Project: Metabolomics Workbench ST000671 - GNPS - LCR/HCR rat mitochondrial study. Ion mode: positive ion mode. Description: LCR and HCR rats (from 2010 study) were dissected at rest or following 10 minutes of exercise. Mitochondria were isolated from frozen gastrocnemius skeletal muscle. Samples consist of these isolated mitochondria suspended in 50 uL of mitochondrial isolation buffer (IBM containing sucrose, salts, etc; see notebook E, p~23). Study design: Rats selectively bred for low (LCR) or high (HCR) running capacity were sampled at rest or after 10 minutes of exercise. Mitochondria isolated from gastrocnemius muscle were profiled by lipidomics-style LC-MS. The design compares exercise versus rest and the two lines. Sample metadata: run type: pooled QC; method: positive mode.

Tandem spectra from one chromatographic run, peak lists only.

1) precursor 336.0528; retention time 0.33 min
m/z 88.0617 51; 89.0565 51; 124.0349 45; 177.0344 999; 222.9109 60; 227.1889 81; 230.0292 82; 319.0625 96.

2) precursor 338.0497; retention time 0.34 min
m/z 88.0668 267; 107.0868 109; 177.0419 536; 179.0411 999; 285.0499 469.

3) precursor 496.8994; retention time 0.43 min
m/z 136.9453 141; 218.9404 89; 234.9069 31; 234.9231 123; 300.9412 156; 316.9158 693; 398.9427 40; 496.9028 999.

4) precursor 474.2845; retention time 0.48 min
m/z 88.0751 81; 88.1127 191; 309.9100 6; 387.1759 48; 474.2822 999.

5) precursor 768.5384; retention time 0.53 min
m/z 376.2594 999; 393.2852 515; 751.5095 115; 768.5348 182.

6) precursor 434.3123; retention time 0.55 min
m/z 59.0627 41; 119.0851 36; 120.0903 84; 135.0796 63; 136.0851 24; 283.1392 35; 417.2194 199; 417.2383 31; 434.3135 999.

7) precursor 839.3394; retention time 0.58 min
m/z 425.1385 366; 453.1667 999; 463.3635 727; 464.3668 478; 839.3364 319.

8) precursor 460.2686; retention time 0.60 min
m/z 119.0837 155; 135.0802 12; 415.1917 83; 415.2124 207; 460.2686 999.

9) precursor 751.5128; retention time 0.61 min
m/z 376.2583 999; 437.1890 153; 751.5059 415.

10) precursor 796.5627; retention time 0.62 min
m/z 376.2592 343; 382.2726 34; 409.1622 42; 410.1620 141; 421.3154 999; 796.5638 300.

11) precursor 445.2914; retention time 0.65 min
m/z 59.0641 197; 253.1900 61; 271.2023 100; 346.0212 36; 347.0209 143; 445.2939 999.

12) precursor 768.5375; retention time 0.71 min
m/z 376.2613 999; 393.2858 841; 453.1592 73; 454.1765 362; 751.5154 205.
